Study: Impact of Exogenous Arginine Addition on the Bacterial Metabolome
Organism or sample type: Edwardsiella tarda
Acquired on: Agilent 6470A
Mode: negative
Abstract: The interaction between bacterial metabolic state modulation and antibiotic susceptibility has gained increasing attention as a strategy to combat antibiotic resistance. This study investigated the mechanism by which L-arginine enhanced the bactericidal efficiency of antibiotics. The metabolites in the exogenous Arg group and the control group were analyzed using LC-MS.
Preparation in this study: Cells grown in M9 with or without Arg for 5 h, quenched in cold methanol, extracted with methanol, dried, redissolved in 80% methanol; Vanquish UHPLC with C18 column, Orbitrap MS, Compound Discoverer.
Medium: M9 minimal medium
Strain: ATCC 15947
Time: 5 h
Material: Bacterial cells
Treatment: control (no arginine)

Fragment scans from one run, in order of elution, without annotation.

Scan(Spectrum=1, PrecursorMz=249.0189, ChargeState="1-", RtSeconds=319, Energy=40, msms={81.0131: 0.060, 101.0194: 0.106, 112.9843: 0.862, 116.9944: 0.100, 118.9935: 0.071, 119.0488: 0.086, 135.0437: 0.167, 136.9839: 0.057, 137.0600: 0.150, 144.9893: 0.082, 145.0095: 0.145, 163.0391: 0.215, 164.9953: 0.091, 181.0497: 1.000, 203.0313: 0.074, 208.9855: 0.056, 218.0511: 0.340, 228.9925: 0.105})

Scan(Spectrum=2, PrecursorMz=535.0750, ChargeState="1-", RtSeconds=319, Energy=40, msms={78.9579: 1.000, 96.9682: 0.221, 98.0234: 0.145, 115.8491: 0.081, 130.0855: 0.095, 185.0477: 0.090, 218.0128: 0.753, 218.0397: 0.259, 248.0301: 0.293, 302.0450: 0.107, 307.1435: 0.106, 361.0622: 0.125, 379.0719: 0.260, 399.1006: 0.326, 401.0514: 0.126, 447.0584: 0.103})

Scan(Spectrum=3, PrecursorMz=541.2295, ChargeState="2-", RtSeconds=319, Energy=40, msms={78.9578: 0.370, 113.0341: 0.246, 127.0499: 0.255, 130.0859: 0.151, 144.0296: 0.151, 148.0615: 0.231, 153.0672: 0.194, 176.0707: 0.142, 184.1081: 0.241, 217.9922: 0.257, 218.0280: 0.271, 224.8476: 0.246, 391.9883: 0.269, 409.1630: 0.299, 497.2047: 0.462, 497.7063: 0.161, 519.2151: 1.000, 519.7175: 0.307})

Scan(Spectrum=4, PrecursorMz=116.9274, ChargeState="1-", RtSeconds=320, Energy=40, msms={73.0283: 0.010, 99.9245: 0.185, 100.9247: 0.018, 116.9277: 1.000})

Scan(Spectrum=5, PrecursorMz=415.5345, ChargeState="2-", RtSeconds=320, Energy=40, msms={78.9578: 1.000, 134.0463: 0.046, 218.8647: 0.063, 218.9030: 0.094, 219.0460: 0.075, 219.0671: 0.064, 710.0989: 0.042, 752.1128: 0.049})

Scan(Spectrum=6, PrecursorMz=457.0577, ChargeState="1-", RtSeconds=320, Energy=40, msms={78.9578: 1.000, 96.9683: 0.309, 357.0882: 0.164, 399.0990: 0.670})

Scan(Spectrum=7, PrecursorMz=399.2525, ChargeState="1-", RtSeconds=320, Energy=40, msms={78.9581: 1.000, 96.9684: 0.292, 357.0890: 0.174})

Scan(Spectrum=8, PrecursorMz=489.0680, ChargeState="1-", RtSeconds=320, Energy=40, msms={78.9578: 1.000, 80.9626: 0.065, 96.9686: 0.100, 134.0461: 0.131, 172.9978: 0.190, 217.8237: 0.098, 217.8495: 0.611, 230.0200: 0.149, 248.0305: 0.210, 253.2179: 0.064, 283.0463: 0.095, 301.0570: 0.081, 302.0412: 0.102, 361.0618: 0.260, 379.0724: 0.260, 401.0490: 0.103, 421.0779: 0.083, 435.4619: 0.093})

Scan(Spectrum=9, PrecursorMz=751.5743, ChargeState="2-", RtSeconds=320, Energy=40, msms={116.0702: 0.033, 127.0498: 0.041, 128.0337: 0.044, 134.0457: 0.095, 158.9241: 0.085, 272.9550: 0.033, 292.8111: 0.055, 310.8214: 0.065, 324.7996: 0.086, 346.0551: 0.051, 391.9878: 0.034, 625.9538: 0.030, 709.1293: 0.051, 728.8569: 0.034, 741.8510: 0.033, 742.3516: 0.063, 742.8463: 0.031, 751.5753: 1.000})

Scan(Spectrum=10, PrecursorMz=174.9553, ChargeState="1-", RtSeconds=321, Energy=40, msms={118.9651: 0.357, 146.9603: 1.000, 174.9553: 0.148})

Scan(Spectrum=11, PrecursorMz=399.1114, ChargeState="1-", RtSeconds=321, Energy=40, msms={78.9580: 1.000, 96.9684: 0.303, 357.0891: 0.167})

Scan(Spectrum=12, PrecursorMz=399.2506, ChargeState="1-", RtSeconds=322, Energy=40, msms={78.9581: 1.000, 96.9684: 0.284, 357.0890: 0.163})

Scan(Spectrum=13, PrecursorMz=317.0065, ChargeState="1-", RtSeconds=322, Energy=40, msms={99.9250: 0.074, 112.9844: 1.000, 128.9949: 0.138, 144.9899: 0.107, 149.0012: 0.141, 164.9959: 0.094, 169.0080: 0.304, 180.9723: 0.077, 189.0133: 0.089, 192.9904: 0.150, 212.9984: 0.136, 214.9934: 0.194, 233.0037: 0.116, 240.0895: 0.227, 253.0108: 0.122, 255.1135: 0.354, 296.9980: 0.077, 317.0077: 0.116})

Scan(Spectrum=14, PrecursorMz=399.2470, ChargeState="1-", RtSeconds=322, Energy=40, msms={78.9581: 1.000, 96.9685: 0.294, 357.0891: 0.169})

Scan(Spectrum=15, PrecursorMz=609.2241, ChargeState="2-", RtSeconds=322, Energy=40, msms={95.0238: 0.176, 96.0077: 0.224, 113.0344: 0.653, 128.0341: 0.166, 130.0601: 0.118, 169.0714: 0.158, 180.0656: 0.247, 184.0713: 0.123, 218.7888: 0.253, 293.1245: 0.145, 422.1804: 0.111, 430.1622: 0.207, 447.1885: 0.490, 477.1965: 0.280, 574.2170: 0.226, 591.2419: 1.000, 600.2172: 0.564, 600.7181: 0.244})

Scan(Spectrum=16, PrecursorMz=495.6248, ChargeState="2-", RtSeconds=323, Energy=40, msms={78.9578: 0.208, 96.9684: 0.075, 134.0460: 1.000, 202.1090: 0.142, 211.0000: 0.074, 267.2332: 0.050, 495.6256: 0.156})

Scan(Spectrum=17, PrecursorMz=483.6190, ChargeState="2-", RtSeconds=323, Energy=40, msms={67.0288: 0.075, 78.9578: 0.605, 96.9682: 0.185, 110.0346: 0.779, 111.0186: 0.179, 134.0460: 1.000, 202.1085: 0.080, 211.0002: 0.155, 217.6893: 0.375, 316.0387: 0.066, 399.0989: 0.047, 418.0667: 0.051, 483.6187: 0.516, 663.2062: 0.095, 857.2059: 0.061})

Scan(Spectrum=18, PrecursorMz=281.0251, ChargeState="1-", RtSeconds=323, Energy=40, msms={93.0136: 0.157, 113.0193: 0.201, 128.9950: 0.216, 132.9892: 0.216, 133.0259: 0.206, 137.0035: 0.202, 152.9957: 0.198, 156.9894: 0.200, 157.0095: 0.335, 164.9953: 0.150, 176.9958: 0.277, 177.0156: 0.317, 179.0117: 0.309, 192.9915: 0.155, 197.0027: 0.286, 197.0223: 0.165, 217.0294: 0.205, 217.8376: 1.000})

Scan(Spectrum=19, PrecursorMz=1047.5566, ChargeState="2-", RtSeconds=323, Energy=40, msms={201.1214: 0.037, 208.1082: 0.072, 208.1439: 0.039, 226.1189: 0.124, 251.1516: 0.045, 336.2023: 0.036, 354.2146: 0.052, 437.2526: 0.062, 454.2788: 0.093, 469.2771: 0.041, 551.2938: 0.046, 994.5177: 0.169, 995.0192: 0.113, 1038.5487: 0.524, 1039.0491: 0.500, 1039.5496: 0.217, 1040.0508: 0.046, 1047.5560: 1.000})

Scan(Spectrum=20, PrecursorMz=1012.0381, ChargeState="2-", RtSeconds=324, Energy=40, msms={208.1087: 0.089, 208.1443: 0.051, 226.1190: 0.152, 251.1508: 0.053, 354.2156: 0.067, 437.2519: 0.063, 451.2725: 0.040, 454.2772: 0.111, 469.2762: 0.054, 551.2938: 0.051, 612.3165: 0.064, 988.0286: 0.057, 994.5163: 0.111, 995.0191: 0.065, 1003.0318: 0.858, 1003.5314: 0.655, 1004.0288: 0.172, 1012.0359: 1.000})

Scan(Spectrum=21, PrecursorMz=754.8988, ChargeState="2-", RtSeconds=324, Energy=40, msms={113.0711: 0.054, 127.0499: 0.047, 128.0338: 0.029, 129.1020: 0.025, 165.1022: 0.038, 201.1230: 0.023, 208.1089: 0.087, 208.1447: 0.029, 223.0181: 0.035, 226.1192: 0.137, 251.1499: 0.022, 336.2033: 0.032, 354.2155: 0.038, 437.2526: 0.026, 454.2757: 0.053, 551.2971: 0.026, 745.8945: 0.025, 754.9009: 1.000})

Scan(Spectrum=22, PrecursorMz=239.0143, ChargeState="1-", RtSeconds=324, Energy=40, msms={102.9555: 0.302, 114.9987: 0.151, 135.0051: 0.422, 155.0116: 0.251, 166.9088: 0.101, 170.9865: 0.094, 171.0113: 1.000, 171.0657: 0.119, 175.0179: 0.236, 181.8967: 0.459, 183.9123: 0.731, 190.9935: 0.096, 198.9828: 0.170, 218.9877: 0.105, 219.0083: 0.094, 221.1410: 0.107, 221.1678: 0.205, 239.0173: 0.517})

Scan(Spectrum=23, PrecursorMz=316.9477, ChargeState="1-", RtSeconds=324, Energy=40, msms={92.9190: 0.076, 112.9843: 1.000, 116.9947: 0.093, 128.9950: 0.126, 136.9087: 0.086, 144.9901: 0.106, 149.0015: 0.153, 164.9952: 0.101, 169.0074: 0.196, 172.9847: 0.070, 180.9720: 0.096, 189.0143: 0.098, 192.9912: 0.173, 212.9977: 0.112, 214.9936: 0.143, 224.8485: 0.078, 233.0056: 0.091, 255.1154: 0.071})

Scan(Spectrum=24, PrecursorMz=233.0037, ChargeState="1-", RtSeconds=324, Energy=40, msms={101.9239: 0.058, 104.9943: 0.032, 109.0084: 0.039, 116.9947: 0.104, 129.0145: 0.070, 136.9313: 0.042, 144.9894: 0.111, 164.9264: 0.085, 164.9958: 0.159, 166.9911: 0.054, 169.0271: 0.038, 172.9848: 0.110, 185.0045: 0.032, 192.9917: 0.200, 204.9897: 0.070, 212.9976: 0.363, 221.8434: 0.071, 233.0046: 1.000})

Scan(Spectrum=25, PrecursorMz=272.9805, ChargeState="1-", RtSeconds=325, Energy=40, msms={92.9945: 1.000, 142.9914: 0.332, 169.0096: 0.095, 170.9872: 0.193, 180.9885: 0.080, 188.9972: 0.061, 189.0156: 0.083, 190.9933: 0.105, 204.9911: 0.065, 205.0296: 0.085, 208.9832: 0.398, 219.2252: 0.082, 219.2511: 0.225, 228.9897: 0.275, 232.9850: 0.118, 233.0075: 0.065, 252.9710: 0.080, 272.9772: 0.070})

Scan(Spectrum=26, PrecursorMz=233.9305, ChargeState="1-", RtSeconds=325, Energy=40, msms={68.9944: 0.281, 85.9288: 0.564, 99.9249: 0.413, 100.9522: 0.467, 101.9236: 1.000, 121.0890: 0.253, 125.0003: 0.228, 130.9937: 0.380, 144.9420: 0.285, 151.0000: 0.596, 166.9928: 0.300, 170.9864: 0.233, 194.9871: 0.339, 213.8808: 0.253, 215.1425: 0.240})

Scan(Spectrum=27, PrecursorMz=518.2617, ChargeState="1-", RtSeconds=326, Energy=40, msms={73.0389: 0.021, 78.9578: 0.027, 88.0391: 0.410, 113.0706: 0.121, 127.0492: 0.021, 134.0462: 0.025, 153.0652: 0.035, 157.1329: 0.054, 170.0925: 0.242, 201.1228: 0.091, 214.1554: 0.035, 221.1164: 0.088, 276.1348: 0.270, 311.2080: 0.061, 355.1968: 0.030, 378.0987: 0.022, 412.2058: 0.026, 518.2613: 1.000})

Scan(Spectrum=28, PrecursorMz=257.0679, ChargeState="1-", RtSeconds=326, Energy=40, msms={78.9990: 0.034, 90.9988: 0.030, 92.9945: 0.052, 102.9988: 0.043, 104.9944: 0.049, 116.9273: 0.035, 128.9956: 0.049, 132.9895: 0.043, 152.9956: 0.083, 173.0025: 0.066, 183.9125: 0.027, 193.0083: 0.070, 213.0148: 0.044, 214.0615: 0.346, 218.8644: 0.086, 227.0819: 0.048, 242.1058: 0.060, 257.0679: 1.000})

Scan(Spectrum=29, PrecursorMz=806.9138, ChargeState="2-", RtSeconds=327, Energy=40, msms={127.0499: 0.181, 128.0333: 0.055, 153.0294: 0.138, 166.0611: 0.075, 184.0719: 0.142, 201.1236: 0.058, 218.9040: 0.093, 352.1995: 0.060, 370.2072: 0.054, 451.2191: 0.286, 484.2312: 0.089, 526.2527: 0.191, 676.3203: 0.063, 685.3347: 0.056, 797.9062: 0.997, 798.4077: 0.648, 798.9032: 0.079, 806.9109: 1.000})

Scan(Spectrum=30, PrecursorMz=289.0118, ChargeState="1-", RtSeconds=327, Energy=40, msms={92.9947: 0.203, 111.0047: 0.335, 116.9944: 0.455, 128.9958: 0.914, 135.0049: 0.223, 144.9894: 0.514, 154.9913: 0.327, 164.9960: 1.000, 174.9976: 0.373, 180.9898: 0.212, 182.9865: 0.233, 185.0021: 0.587, 204.9890: 0.296, 205.0089: 0.474, 225.0159: 0.830, 249.0005: 0.257, 261.8931: 0.226, 289.0148: 0.728})

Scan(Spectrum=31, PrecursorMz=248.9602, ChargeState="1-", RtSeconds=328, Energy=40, msms={101.0194: 0.070, 112.9843: 1.000, 116.9943: 0.166, 118.9936: 0.060, 128.9961: 0.100, 136.9845: 0.086, 144.9898: 0.067, 145.0097: 0.076, 164.9961: 0.152, 165.0156: 0.061, 178.9955: 0.082, 180.9908: 0.110, 185.0220: 0.075, 188.9971: 0.070, 208.9846: 0.109, 222.2365: 0.064, 222.9924: 0.070, 228.9902: 0.119})

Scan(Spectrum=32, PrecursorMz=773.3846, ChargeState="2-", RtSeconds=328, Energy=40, msms={113.0707: 0.032, 127.0500: 0.037, 128.0340: 0.090, 155.0816: 0.053, 183.1123: 0.028, 199.0719: 0.049, 218.9758: 0.033, 326.1838: 0.052, 395.1572: 0.027, 441.2851: 0.027, 456.2188: 0.028, 669.3395: 0.054, 743.3722: 0.094, 755.3550: 0.050, 763.8811: 0.030, 764.3774: 0.056, 764.8790: 0.030, 773.3817: 1.000})

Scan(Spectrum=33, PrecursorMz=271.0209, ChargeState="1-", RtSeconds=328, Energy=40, msms={92.9945: 0.997, 111.0050: 0.532, 116.9942: 0.605, 119.0101: 0.388, 126.9988: 0.372, 128.9953: 0.544, 147.0045: 1.000, 162.9981: 0.366, 166.9917: 0.426, 167.0121: 0.618, 181.8960: 0.453, 182.9875: 0.376, 183.9113: 0.611, 186.9985: 0.406, 206.9867: 0.540, 207.0239: 0.733, 210.9814: 0.325, 253.0541: 0.377})

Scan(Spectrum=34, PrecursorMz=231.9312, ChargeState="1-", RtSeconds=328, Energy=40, msms={65.9192: 0.149, 83.0488: 0.742, 99.9245: 1.000, 115.9194: 0.653, 116.9273: 0.156, 116.9945: 0.252, 121.0284: 0.445, 144.9897: 0.471, 164.9958: 0.214, 165.0182: 0.437, 172.9840: 0.213, 181.8970: 0.228, 187.9409: 0.601, 192.9910: 0.381, 212.9969: 0.491, 224.8326: 0.187, 224.8547: 0.291})

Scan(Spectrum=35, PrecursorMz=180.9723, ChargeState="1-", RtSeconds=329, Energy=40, msms={68.9945: 0.077, 92.9188: 0.106, 92.9929: 0.198, 93.0335: 0.050, 94.9926: 0.160, 104.9947: 0.094, 112.9844: 1.000, 116.9945: 0.060, 117.0144: 0.095, 132.9895: 0.244, 136.9087: 0.056, 136.9825: 0.291, 137.0229: 0.065, 140.9956: 0.049, 152.9962: 0.049, 160.9848: 0.189, 161.0021: 0.085, 180.9725: 0.107})

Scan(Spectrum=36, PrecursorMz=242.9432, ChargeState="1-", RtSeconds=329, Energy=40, msms={68.9943: 0.116, 78.9984: 0.084, 92.9946: 0.077, 118.9650: 0.164, 128.9955: 0.594, 130.0861: 0.739, 130.9913: 0.101, 146.9600: 0.751, 159.0055: 0.078, 174.9551: 1.000, 178.9931: 0.078, 182.9875: 0.066, 194.9869: 0.118, 199.0003: 0.150, 199.1808: 0.500, 202.9943: 0.097, 222.9811: 0.121, 223.0013: 0.092})

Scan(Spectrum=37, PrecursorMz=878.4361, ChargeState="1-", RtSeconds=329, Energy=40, msms={88.0395: 0.111, 96.0082: 0.112, 98.0236: 0.082, 113.0348: 0.076, 114.0182: 0.070, 116.0704: 0.140, 127.0501: 0.078, 143.1185: 0.067, 151.0862: 0.075, 169.0978: 0.094, 194.0936: 0.096, 207.0755: 0.171, 224.8450: 0.116, 252.0961: 0.212, 394.2095: 0.083, 499.0415: 0.070, 860.4421: 0.101, 878.4388: 1.000})

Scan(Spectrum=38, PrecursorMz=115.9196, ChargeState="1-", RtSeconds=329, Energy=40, msms={99.9246: 0.534, 115.9197: 1.000})

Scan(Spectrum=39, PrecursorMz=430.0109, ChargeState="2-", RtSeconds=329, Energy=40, msms={78.9578: 1.000, 128.0341: 0.068, 130.0864: 0.048, 223.5317: 0.045, 230.8549: 0.040, 781.0688: 0.081})

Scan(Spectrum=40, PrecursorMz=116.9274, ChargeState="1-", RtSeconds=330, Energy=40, msms={99.9246: 0.176, 100.9248: 0.020, 116.9277: 1.000})

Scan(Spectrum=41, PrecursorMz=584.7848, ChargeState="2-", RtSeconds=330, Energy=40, msms={88.0391: 0.181, 95.0238: 0.048, 96.0079: 0.038, 98.0236: 0.026, 127.0499: 0.052, 128.0342: 0.025, 130.0608: 0.041, 144.0767: 0.025, 159.0760: 0.036, 165.1024: 0.033, 200.1404: 0.025, 222.1237: 0.028, 253.1666: 0.026, 258.1201: 0.076, 311.1722: 0.050, 495.2936: 0.033, 569.7773: 0.030, 584.7844: 1.000})

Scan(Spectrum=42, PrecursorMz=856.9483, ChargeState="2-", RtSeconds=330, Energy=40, msms={143.1177: 0.151, 151.0864: 0.208, 187.1063: 0.174, 195.0763: 0.177, 212.1034: 0.155, 451.2187: 0.282, 526.2525: 0.154, 565.2987: 0.425, 590.2929: 0.159, 607.3210: 0.965, 608.3223: 0.192, 625.3319: 0.150, 838.4441: 0.509, 839.4396: 0.189, 847.4408: 1.000, 847.9421: 0.716, 848.4423: 0.208, 856.9478: 0.739})

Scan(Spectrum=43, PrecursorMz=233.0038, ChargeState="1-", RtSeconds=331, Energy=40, msms={83.0490: 0.115, 104.9946: 0.041, 116.9946: 0.117, 121.0282: 0.156, 128.9946: 0.046, 129.0146: 0.038, 144.9892: 0.101, 149.0016: 0.033, 164.9260: 0.037, 164.9965: 0.112, 165.0182: 0.209, 166.9917: 0.055, 172.9848: 0.104, 175.0608: 0.043, 192.9911: 0.166, 204.9886: 0.042, 212.9971: 0.222, 233.0045: 1.000})

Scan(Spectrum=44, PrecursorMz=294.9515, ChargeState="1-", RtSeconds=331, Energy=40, msms={80.9640: 0.063, 87.9239: 0.117, 96.9587: 0.059, 100.9682: 0.371, 103.9187: 0.071, 118.9917: 0.108, 144.9581: 0.327, 147.0047: 0.075, 158.9774: 0.076, 162.9989: 0.056, 178.9931: 0.065, 188.9483: 0.227, 196.9834: 0.852, 205.9160: 0.080, 226.9937: 0.053, 251.9218: 0.081, 276.9410: 1.000, 294.9510: 0.603})

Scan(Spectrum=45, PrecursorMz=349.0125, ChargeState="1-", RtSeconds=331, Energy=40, msms={68.9946: 0.305, 90.9976: 0.350, 94.9937: 0.357, 128.9953: 0.744, 140.9940: 0.654, 156.9895: 0.536, 161.0014: 0.875, 170.9867: 0.361, 181.0081: 0.868, 197.0024: 0.415, 204.9907: 0.680, 222.7467: 0.992, 224.9989: 0.738, 245.0047: 0.635, 265.0119: 0.458, 284.9759: 0.386, 285.0178: 0.312, 349.0121: 1.000})

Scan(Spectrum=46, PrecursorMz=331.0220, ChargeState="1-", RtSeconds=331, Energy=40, msms={128.9954: 0.492, 138.9991: 0.438, 143.0106: 0.677, 159.0056: 0.569, 163.0172: 0.714, 166.9937: 0.505, 178.9925: 0.541, 183.0238: 0.397, 187.0006: 0.950, 188.9956: 0.386, 206.9875: 0.396, 207.0071: 1.000, 209.0018: 0.429, 220.9612: 0.892, 227.0142: 0.652, 247.0230: 0.418, 286.1769: 0.416, 331.0248: 0.770})

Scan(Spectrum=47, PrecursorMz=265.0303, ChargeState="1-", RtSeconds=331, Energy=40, msms={115.0390: 0.634, 116.9272: 0.622, 128.9949: 0.264, 129.0545: 0.955, 132.9897: 0.271, 156.9900: 0.302, 176.9970: 0.395, 178.9922: 0.250, 179.0313: 1.000, 180.9911: 0.467, 197.0417: 0.999, 204.9908: 0.530, 205.0094: 0.556, 216.9895: 0.493, 219.8765: 0.296, 224.9970: 0.375, 244.9841: 0.399, 245.0088: 0.474})

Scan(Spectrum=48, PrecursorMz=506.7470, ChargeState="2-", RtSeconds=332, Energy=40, msms={78.9578: 0.064, 88.0390: 0.316, 96.0078: 0.056, 127.0498: 0.073, 130.0863: 0.155, 153.0296: 0.074, 184.0720: 0.123, 219.2790: 0.177, 233.1371: 0.061, 278.1502: 0.064, 391.2066: 0.182, 451.2191: 0.298, 484.2285: 0.065, 497.7415: 1.000, 498.2427: 0.271, 506.7462: 0.288, 526.2509: 0.122, 544.2629: 0.082})

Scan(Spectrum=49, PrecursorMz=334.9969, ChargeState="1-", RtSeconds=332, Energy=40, msms={103.9191: 0.241, 116.9950: 0.660, 120.9895: 0.265, 130.9432: 0.246, 140.9957: 0.460, 146.9871: 0.337, 154.9909: 0.259, 166.9922: 1.000, 182.9869: 0.647, 186.9985: 0.720, 207.0057: 0.745, 210.9820: 0.540, 230.9876: 0.440, 232.9844: 0.481, 252.9908: 0.349, 261.8894: 0.287, 294.9841: 0.310, 335.0008: 0.726})

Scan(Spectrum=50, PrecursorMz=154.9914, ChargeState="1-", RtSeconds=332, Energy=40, msms={66.9937: 0.052, 66.9977: 0.092, 68.9945: 0.077, 83.0489: 0.064, 87.0078: 0.104, 94.9926: 0.192, 95.0124: 0.061, 102.9988: 0.053, 106.9922: 0.052, 110.9830: 0.188, 111.0432: 0.078, 111.0802: 0.107, 112.0155: 0.067, 114.9990: 0.242, 135.0051: 0.325, 135.0241: 0.050, 140.0102: 0.178, 154.9915: 1.000})

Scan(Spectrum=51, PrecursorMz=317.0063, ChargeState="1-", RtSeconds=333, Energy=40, msms={96.9683: 0.216, 112.9843: 1.000, 116.9945: 0.138, 128.9944: 0.227, 144.9898: 0.200, 149.0006: 0.240, 164.9964: 0.191, 169.0074: 0.342, 172.9856: 0.186, 180.9728: 0.096, 189.0139: 0.123, 192.9913: 0.338, 212.9972: 0.356, 233.0044: 0.111, 253.0113: 0.114, 284.9731: 0.222, 298.9926: 0.094, 317.0072: 0.345})

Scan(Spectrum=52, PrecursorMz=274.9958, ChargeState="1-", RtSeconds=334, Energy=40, msms={78.9988: 0.283, 92.9946: 0.653, 104.9946: 0.339, 128.9957: 1.000, 130.9916: 0.380, 140.9952: 0.274, 142.9918: 0.618, 147.0056: 0.298, 170.9868: 0.909, 187.0030: 0.319, 190.9932: 0.312, 206.9871: 0.403, 210.9999: 0.441, 214.9951: 0.363, 220.1255: 0.574, 231.0061: 0.545, 234.9819: 0.315, 254.9874: 0.318})

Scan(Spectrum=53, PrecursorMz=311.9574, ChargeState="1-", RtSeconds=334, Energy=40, msms={58.9579: 0.068, 87.9240: 0.138, 100.9324: 0.062, 102.9475: 0.971, 103.9191: 0.099, 121.0283: 1.000, 127.0501: 0.120, 130.0860: 0.210, 136.0151: 0.098, 146.9375: 0.766, 178.9787: 0.065, 181.0611: 0.064, 188.9960: 0.080, 190.9276: 0.684, 208.9535: 0.217, 209.9618: 0.231, 266.9602: 0.106, 283.8366: 0.104})

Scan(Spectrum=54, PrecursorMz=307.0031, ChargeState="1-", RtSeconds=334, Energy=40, msms={92.9947: 0.371, 102.9558: 0.537, 111.0045: 0.260, 116.9948: 0.568, 128.9958: 0.444, 152.9961: 0.536, 154.9925: 0.298, 159.0047: 0.289, 174.9994: 0.281, 182.9870: 0.553, 190.9928: 0.275, 199.0012: 0.236, 202.9940: 0.627, 218.9881: 0.262, 223.0011: 0.327, 243.0069: 0.432, 263.0157: 0.237, 307.0030: 1.000})

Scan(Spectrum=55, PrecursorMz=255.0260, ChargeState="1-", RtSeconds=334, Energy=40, msms={92.9944: 0.072, 104.9944: 0.143, 111.0038: 0.043, 121.0281: 0.056, 128.9946: 0.054, 142.9913: 0.155, 151.0168: 0.099, 166.9927: 0.059, 170.9866: 0.339, 184.0509: 0.083, 186.9999: 0.079, 190.9935: 0.135, 194.9869: 0.066, 212.0458: 1.000, 214.9935: 0.092, 235.0017: 0.059})

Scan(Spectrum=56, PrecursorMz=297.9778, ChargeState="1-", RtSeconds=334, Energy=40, msms={87.9243: 0.050, 103.9189: 0.097, 121.0283: 1.000, 136.0152: 0.045, 136.0393: 0.068, 147.0051: 0.041, 151.0166: 0.054, 175.0004: 0.061, 194.9870: 0.048, 195.0066: 0.061, 197.0030: 0.045, 208.9536: 0.164, 209.9616: 0.167, 221.2813: 0.057, 241.0721: 0.118, 252.9803: 0.047, 256.0600: 0.187, 271.0835: 0.209})

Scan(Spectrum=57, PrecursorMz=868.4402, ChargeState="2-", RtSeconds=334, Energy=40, msms={127.0501: 0.109, 128.0339: 0.153, 166.0610: 0.121, 167.0455: 0.047, 184.0719: 0.186, 219.8855: 0.038, 241.0935: 0.050, 254.1250: 0.049, 272.1361: 0.107, 298.1167: 0.037, 298.1764: 0.088, 585.3723: 0.048, 718.4133: 0.117, 719.4164: 0.037, 859.4315: 0.365, 859.9327: 0.320, 860.4319: 0.127, 868.4399: 1.000})

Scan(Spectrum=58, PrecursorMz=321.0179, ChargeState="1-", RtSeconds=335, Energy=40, msms={59.0128: 0.448, 68.9945: 0.480, 92.9947: 0.689, 116.9275: 1.000, 116.9948: 0.445, 128.9953: 0.820, 146.0808: 0.365, 156.9901: 0.478, 169.0080: 0.367, 174.9550: 0.382, 176.9968: 0.462, 186.9997: 0.447, 192.9900: 0.448, 197.0032: 0.828, 216.9899: 0.775, 219.8477: 0.751, 219.8739: 0.625, 237.0195: 0.376})

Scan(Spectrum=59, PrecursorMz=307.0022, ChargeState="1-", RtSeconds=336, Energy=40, msms={92.9947: 0.673, 102.9558: 0.707, 115.9200: 0.385, 116.9945: 0.961, 128.9960: 0.720, 152.9962: 0.583, 154.9930: 0.469, 159.0052: 0.383, 174.9998: 0.391, 179.0122: 0.440, 182.9871: 1.000, 192.9895: 0.447, 202.9940: 0.805, 218.9872: 0.477, 223.0009: 0.470, 243.0071: 0.785, 266.9879: 0.341, 307.0035: 0.988})

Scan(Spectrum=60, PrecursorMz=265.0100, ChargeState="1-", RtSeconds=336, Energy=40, msms={116.9949: 0.108, 128.9949: 0.129, 129.0545: 0.869, 137.0009: 0.102, 156.9898: 0.159, 176.9965: 0.240, 178.9919: 0.157, 180.9910: 0.150, 184.9851: 0.128, 197.0033: 0.120, 197.0426: 0.454, 204.9909: 0.306, 216.9883: 0.308, 220.1483: 0.152, 224.9984: 0.246, 244.9834: 0.217, 245.0081: 0.289, 265.0139: 1.000})

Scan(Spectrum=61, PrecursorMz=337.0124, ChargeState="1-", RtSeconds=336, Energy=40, msms={68.9944: 0.182, 92.9944: 0.288, 94.9931: 0.183, 116.9270: 0.323, 116.9945: 0.708, 146.9863: 0.251, 162.9999: 0.186, 164.9957: 0.260, 166.9919: 0.552, 194.9863: 0.332, 204.9891: 0.252, 214.9930: 0.309, 219.7490: 0.244, 232.9841: 1.000, 235.0010: 0.199, 252.9903: 0.521, 293.0025: 0.208, 316.9861: 0.247})

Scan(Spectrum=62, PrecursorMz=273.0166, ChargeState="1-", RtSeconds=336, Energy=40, msms={92.9945: 1.000, 115.0753: 0.218, 116.9947: 0.255, 128.9948: 0.361, 142.9915: 0.379, 149.0016: 0.327, 166.9918: 0.155, 169.0074: 0.695, 189.0142: 0.298, 204.9890: 0.218, 208.9837: 0.529, 212.9975: 0.146, 228.9892: 0.229, 232.9831: 0.490, 252.9905: 0.162, 253.0116: 0.163, 255.0514: 0.291, 273.0191: 0.298})

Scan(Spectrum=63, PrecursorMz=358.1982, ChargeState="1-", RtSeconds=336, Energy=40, msms={96.0077: 0.140, 98.0237: 0.220, 109.0155: 0.139, 129.1022: 0.283, 130.0863: 0.973, 138.0912: 0.277, 166.0859: 0.455, 191.0121: 0.124, 199.1809: 0.116, 210.0763: 0.153, 221.9457: 0.122, 226.1180: 0.104, 227.1244: 0.096, 235.1805: 0.121, 261.1601: 0.107, 315.1353: 0.194, 323.1609: 0.954, 340.1865: 1.000})

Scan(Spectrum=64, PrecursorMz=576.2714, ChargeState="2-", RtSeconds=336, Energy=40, msms={88.0391: 0.154, 95.0237: 0.034, 96.0075: 0.018, 127.0501: 0.058, 128.0340: 0.021, 159.0767: 0.031, 165.1024: 0.029, 167.0451: 0.019, 184.0718: 0.020, 220.0518: 0.029, 223.0836: 0.056, 241.0935: 0.097, 253.1671: 0.023, 311.1719: 0.041, 382.7025: 0.019, 495.2917: 0.028, 561.2651: 0.031, 576.2710: 1.000})

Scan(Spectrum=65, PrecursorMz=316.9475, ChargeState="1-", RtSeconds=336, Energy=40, msms={112.9844: 1.000, 116.9947: 0.258, 128.9948: 0.265, 144.9897: 0.220, 149.0008: 0.320, 164.9964: 0.233, 166.9913: 0.142, 169.0073: 0.459, 172.9843: 0.197, 189.0138: 0.190, 192.9908: 0.445, 212.9968: 0.491, 220.0848: 0.215, 232.9802: 0.185, 233.0062: 0.239, 253.0098: 0.137, 284.9741: 0.165, 296.9965: 0.151})

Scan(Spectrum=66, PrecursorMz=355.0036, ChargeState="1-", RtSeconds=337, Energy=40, msms={78.9577: 0.086, 97.0645: 0.114, 116.9944: 0.065, 125.0960: 0.811, 154.9915: 0.062, 166.9924: 0.052, 168.1011: 0.062, 169.1056: 0.071, 185.0213: 0.076, 186.1124: 0.104, 187.0970: 1.000, 187.1155: 0.140, 204.9883: 0.115, 212.0453: 0.057, 232.9840: 0.111, 255.0510: 0.153, 270.9807: 0.076, 287.0782: 0.122})

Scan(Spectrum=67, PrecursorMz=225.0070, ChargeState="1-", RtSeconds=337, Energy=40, msms={74.9895: 0.087, 92.9944: 0.105, 96.9589: 0.033, 113.0594: 0.048, 128.9952: 0.065, 140.9955: 0.084, 150.9877: 0.046, 156.9897: 0.059, 157.0493: 0.060, 161.0022: 0.037, 164.9971: 0.033, 176.9962: 0.057, 184.9847: 0.035, 204.9912: 0.100, 208.9756: 0.800, 209.9757: 0.041, 225.0071: 1.000})

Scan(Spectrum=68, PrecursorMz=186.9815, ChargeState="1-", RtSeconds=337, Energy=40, msms={70.9927: 0.078, 92.9945: 1.000, 99.0038: 0.106, 99.9247: 0.055, 116.0494: 0.068, 116.9945: 0.303, 119.0106: 0.060, 120.9895: 0.126, 125.0961: 0.125, 126.0992: 0.299, 126.9994: 0.052, 129.0545: 0.352, 138.9990: 0.089, 147.0051: 0.153, 158.9865: 0.683, 166.9922: 0.359, 167.0117: 0.085, 186.9815: 0.356})

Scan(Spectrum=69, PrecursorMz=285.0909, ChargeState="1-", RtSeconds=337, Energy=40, msms={112.0391: 1.000, 116.9942: 0.211, 132.9893: 0.289, 137.0011: 0.212, 152.9958: 0.213, 154.9925: 0.140, 160.9850: 0.160, 177.1024: 0.174, 180.9911: 0.387, 183.9125: 0.231, 195.1130: 0.812, 198.0668: 0.216, 200.9975: 0.242, 216.9897: 0.284, 241.0726: 0.606, 244.9823: 0.248, 264.9912: 0.164, 285.0951: 0.358})

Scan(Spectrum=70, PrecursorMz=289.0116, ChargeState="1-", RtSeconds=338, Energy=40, msms={90.9985: 0.148, 92.9945: 0.180, 111.0051: 0.209, 116.9946: 0.326, 128.9954: 0.327, 135.0052: 0.252, 137.0013: 0.148, 144.9892: 0.175, 154.9915: 0.256, 164.9960: 0.457, 182.9864: 0.158, 185.0018: 0.295, 205.0088: 0.184, 208.9740: 0.285, 225.0073: 1.000, 248.9985: 0.168, 269.0070: 0.153, 289.0156: 0.674})

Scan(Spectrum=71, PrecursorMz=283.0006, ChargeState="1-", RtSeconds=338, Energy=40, msms={111.0037: 0.106, 128.9951: 0.148, 138.9989: 0.136, 159.0050: 0.241, 166.9912: 0.156, 178.9916: 0.118, 179.0115: 0.288, 194.9869: 0.282, 199.0173: 0.121, 214.9935: 0.138, 218.8968: 0.195, 222.9813: 0.288, 240.0633: 0.192, 242.9871: 0.221, 255.0880: 0.116, 262.9935: 0.263, 265.0724: 0.375, 283.0009: 1.000})

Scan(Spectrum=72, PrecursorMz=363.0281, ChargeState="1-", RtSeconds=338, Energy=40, msms={74.9896: 0.111, 76.9686: 0.114, 150.9993: 0.107, 155.0109: 0.125, 171.0046: 0.104, 175.0171: 0.171, 178.9934: 0.137, 199.0005: 0.193, 214.9924: 0.117, 218.9857: 0.108, 219.0069: 0.121, 238.9918: 0.113, 239.0152: 0.111, 270.9221: 0.685, 344.9401: 1.000, 346.9193: 0.948, 347.9207: 0.125, 363.0248: 0.191})

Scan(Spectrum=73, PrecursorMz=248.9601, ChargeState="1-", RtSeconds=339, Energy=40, msms={112.9843: 1.000, 116.9945: 0.187, 118.9937: 0.056, 140.9947: 0.050, 144.9895: 0.056, 149.0234: 0.058, 161.0017: 0.061, 164.9961: 0.119, 180.9904: 0.060, 181.0085: 0.047, 181.0485: 0.093, 182.9860: 0.072, 185.0027: 0.060, 188.9963: 0.113, 208.9828: 0.067, 209.0046: 0.086, 228.9881: 0.094, 229.0136: 0.078})

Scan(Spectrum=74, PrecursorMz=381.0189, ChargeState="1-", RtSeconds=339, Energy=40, msms={78.9576: 0.236, 152.9944: 0.280, 161.0008: 0.132, 173.0006: 0.214, 183.1014: 1.000, 184.1048: 0.441, 188.9963: 0.136, 193.0083: 0.274, 213.0143: 0.139, 216.9906: 0.206, 236.9976: 0.174, 238.9930: 0.111, 257.0069: 0.126, 270.9227: 0.240, 344.9403: 0.326, 346.9192: 0.286, 362.9521: 0.307, 381.0175: 0.240})
